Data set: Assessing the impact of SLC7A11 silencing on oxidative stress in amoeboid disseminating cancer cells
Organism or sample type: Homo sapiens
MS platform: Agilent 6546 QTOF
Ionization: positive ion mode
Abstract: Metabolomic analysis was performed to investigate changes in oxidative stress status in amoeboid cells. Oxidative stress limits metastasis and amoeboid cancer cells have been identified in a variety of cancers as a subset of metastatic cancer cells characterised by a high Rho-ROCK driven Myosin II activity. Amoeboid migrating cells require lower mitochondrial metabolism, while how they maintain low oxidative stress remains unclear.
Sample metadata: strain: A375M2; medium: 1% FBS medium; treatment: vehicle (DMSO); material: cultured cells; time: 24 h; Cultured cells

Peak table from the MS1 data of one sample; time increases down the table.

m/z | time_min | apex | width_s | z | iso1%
783.118 | 4.30 | 6.0e3 | 8 | - | -
495.098 | 4.30 | 5.8e3 | 10 | 1 | 42
727.118 | 4.30 | 5.3e3 | 9 | 1 | 32
464.978 | 4.32 | 2.2e4 | 14 | 1 | 17
511.075 | 4.32 | 1.8e4 | 10 | - | -
173.091 | 4.32 | 1.4e4 | 12 | - | -
517.092 | 4.32 | 1.3e4 | 9 | - | -
293.007 | 4.32 | 5.8e3 | 14 | - | -
129.101 | 4.34 | 2.8e4 | 17 | - | -
127.086 | 4.34 | 2.1e4 | 15 | - | -
100.038 | 4.34 | 1.7e4 | 13 | - | -
227.032 | 4.34 | 1.1e4 | 16 | - | -
414.995 | 4.35 | 1.8e4 | 18 | - | -
127.050 | 4.35 | 1.2e4 | 14 | - | -
461.093 | 4.35 | 1.0e4 | 12 | 1 | 26
245.060 | 4.35 | 8.6e3 | 11 | - | -
401.007 | 4.35 | 7.8e3 | 14 | - | -
153.101 | 4.35 | 7.1e3 | 18 | - | -
269.060 | 4.35 | 6.9e3 | 18 | - | -
100.075 | 4.35 | 5.3e3 | 20 | - | -
467.109 | 4.35 | 5.2e3 | 12 | - | -
703.000 | 4.35 | 5.1e3 | 11 | - | -
423.133 | 4.37 | 8.3e3 | 10 | 1 | 35
610.082 | 4.39 | 1.1e4 | 10 | 1 | 35
436.976 | 4.39 | 1.0e4 | 17 | - | -
166.017 | 4.39 | 5.4e3 | 25 | - | -
458.958 | 4.39 | 5.3e3 | 17 | - | -
237.083 | 4.40 | 2.6e4 | 13 | 1 | 14
322.075 | 4.40 | 2.2e4 | 12 | 1 | 18
560.100 | 4.40 | 9.8e3 | 11 | - | -
348.133 | 4.40 | 5.8e3 | 13 | - | -
258.059 | 4.42 | 6.8e3 | 10 | - | -
194.044 | 4.42 | 6.5e3 | 17 | - | -
366.038 | 4.44 | 1.5e4 | 17 | - | -
221.017 | 4.44 | 8.3e3 | 12 | - | -
254.185 | 4.45 | 2.6e4 | 21 | 1 | 16
280.090 | 4.45 | 1.4e4 | 18 | 1 | 16
360.022 | 4.45 | 1.3e4 | 20 | - | -
212.053 | 4.45 | 9.1e3 | 18 | - | -
452.943 | 4.45 | 7.8e3 | 19 | - | -
307.019 | 4.45 | 6.6e3 | 15 | - | -
304.064 | 4.45 | 5.4e3 | 16 | - | -
535.984 | 4.47 | 7.8e3 | 25 | 1 | 18
388.020 | 4.47 | 5.2e3 | 16 | - | -
382.004 | 4.49 | 5.2e3 | 18 | - | -
328.269 | 4.52 | 3.3e4 | 41 | - | -
136.930 | 4.54 | 1.4e4 | 43 | - | -
112.111 | 4.59 | 2.5e4 | 28 | - | -
109.942 | 4.62 | 6.0e3 | 25 | - | -
126.127 | 4.64 | 5.6e3 | 24 | - | -
275.060 | 4.65 | 1.9e4 | 37 | - | -
258.880 | 4.69 | 8.4e3 | 34 | - | -
302.890 | 4.70 | 7.9e3 | 35 | - | -
214.926 | 4.72 | 9.1e3 | 9 | - | -
174.877 | 4.75 | 5.8e3 | 70 | - | -
117.930 | 4.77 | 9.7e3 | 119 | - | -
535.985 | 4.77 | 5.7e3 | 24 | - | -
136.061 | 4.94 | 3.2e4 | 52 | - | -
340.269 | 4.94 | 1.5e4 | 6 | 1 | 26
484.273 | 4.94 | 1.4e4 | 5 | - | -
348.068 | 4.94 | 1.0e4 | 5 | - | -
236.899 | 4.95 | 3.3e4 | 142 | - | -
213.085 | 4.95 | 1.4e4 | 38 | - | -
152.055 | 4.95 | 7.8e3 | 6 | - | -
126.935 | 4.97 | 9.9e3 | 17 | - | -
195.111 | 4.97 | 8.6e3 | 9 | - | -
232.099 | 4.97 | 5.6e3 | 36 | - | -
342.895 | 4.99 | 1.3e4 | 9 | - | -
128.985 | 4.99 | 9.4e3 | 8 | - | -
466.986 | 4.99 | 7.4e3 | 42 | - | -
348.912 | 4.99 | 6.6e3 | 9 | - | -
157.096 | 5.00 | 1.8e4 | 39 | - | -
445.006 | 5.00 | 1.7e4 | 36 | 1 | 18
304.948 | 5.00 | 1.1e4 | 7 | - | -
326.929 | 5.00 | 8.9e3 | 9 | - | -
288.970 | 5.00 | 5.2e3 | 7 | - | -
204.062 | 5.02 | 1.4e4 | 17 | - | -
620.968 | 5.02 | 6.0e3 | 25 | - | -
195.075 | 5.02 | 6.0e3 | 34 | - | -
417.969 | 5.02 | 6.0e3 | 24 | - | -
100.990 | 5.02 | 5.4e3 | 7 | - | -
326.918 | 5.02 | 5.3e3 | 8 | - | -
128.070 | 5.04 | 2.3e4 | 39 | - | -
107.048 | 5.04 | 2.1e4 | 21 | - | -
103.053 | 5.04 | 1.9e4 | 18 | - | -
258.108 | 5.04 | 1.5e4 | 24 | - | -
327.078 | 5.04 | 1.3e4 | 49 | 1 | 17
167.080 | 5.04 | 9.7e3 | 17 | - | -
105.044 | 5.05 | 2.1e4 | 19 | - | -
118.064 | 5.05 | 1.9e4 | 18 | - | -
198.036 | 5.05 | 1.3e4 | 7 | - | -
389.963 | 5.05 | 1.2e4 | 7 | - | -
108.080 | 5.05 | 6.2e3 | 14 | - | -
109.991 | 5.05 | 6.1e3 | 6 | - | -
280.089 | 5.07 | 2.1e4 | 22 | - | -
109.064 | 5.07 | 1.7e4 | 18 | - | -
137.059 | 5.09 | 1.5e4 | 19 | 1 | 16
117.056 | 5.09 | 7.2e3 | 19 | - | -
226.043 | 5.09 | 7.2e3 | 20 | - | -
524.189 | 5.10 | 3.1e4 | 16 | 1 | 24
